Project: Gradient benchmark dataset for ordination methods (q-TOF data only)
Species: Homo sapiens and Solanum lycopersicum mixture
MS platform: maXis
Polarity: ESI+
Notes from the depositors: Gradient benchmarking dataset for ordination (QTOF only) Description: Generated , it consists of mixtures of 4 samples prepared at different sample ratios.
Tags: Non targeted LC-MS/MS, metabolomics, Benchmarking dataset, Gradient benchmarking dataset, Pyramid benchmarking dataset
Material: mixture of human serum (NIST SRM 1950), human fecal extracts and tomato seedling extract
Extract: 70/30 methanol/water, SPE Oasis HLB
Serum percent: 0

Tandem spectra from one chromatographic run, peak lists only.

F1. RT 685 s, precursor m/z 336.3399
95.087:57 98.057:34 128.107:24 140.105:33 168.138:31 182.148:36 212.233:24 263.241:22 280.262:100 281.264:29

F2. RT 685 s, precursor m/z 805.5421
134.096:7 184.074:100 185.047:5 335.242:6 427.227:6 468.354:16 469.367:7 497.308:11 549.265:21 550.263:6

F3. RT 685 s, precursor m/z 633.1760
223.064:74 225.045:49 285.009:52 287.009:55 299.061:50 300.063:43 301.061:48 356.069:52 357.069:100 361.028:41

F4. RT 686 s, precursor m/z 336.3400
95.049:26 98.060:40 109.102:45 126.088:24 140.111:29 182.149:31 212.240:29 263.235:26 280.263:100 281.268:26

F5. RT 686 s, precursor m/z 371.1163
169.037:12 266.999:25 268.005:12 268.980:45 281.052:13 283.031:23 285.010:100 286.008:21 299.060:56 303.022:24

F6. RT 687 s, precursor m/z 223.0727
132.959:25 133.013:14 169.034:31 191.000:100 191.998:12 196.971:16 207.032:61 209.012:91 210.013:20 214.989:14

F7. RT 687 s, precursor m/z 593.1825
167.055:29 239.094:75 240.095:20 285.010:100 299.059:70 300.059:32 303.021:27 355.068:86 356.073:37 418.995:22

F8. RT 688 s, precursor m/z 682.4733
109.101:33 133.100:32 138.055:47 147.117:34 189.165:83 201.164:56 203.179:100 405.352:87 527.387:72 538.513:35

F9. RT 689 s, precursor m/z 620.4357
331.955:10 393.969:20 413.976:14 415.970:12 455.989:18 475.994:22 477.990:38 540.006:100 541.008:8 558.016:33

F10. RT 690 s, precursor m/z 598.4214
89.059:44 119.085:60 167.112:39 177.096:47 211.144:49 221.152:100 312.326:94 318.214:44 340.359:56 596.580:56

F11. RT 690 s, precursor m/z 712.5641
121.098:7 161.131:7 231.213:11 248.235:21 260.237:100 261.244:18 278.240:8 337.275:7 515.468:8 516.488:9

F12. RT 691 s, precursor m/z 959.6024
333.240:6 335.261:14 350.663:6 681.246:7 681.349:100 682.349:42 683.343:7 797.519:17 798.531:8 957.674:6
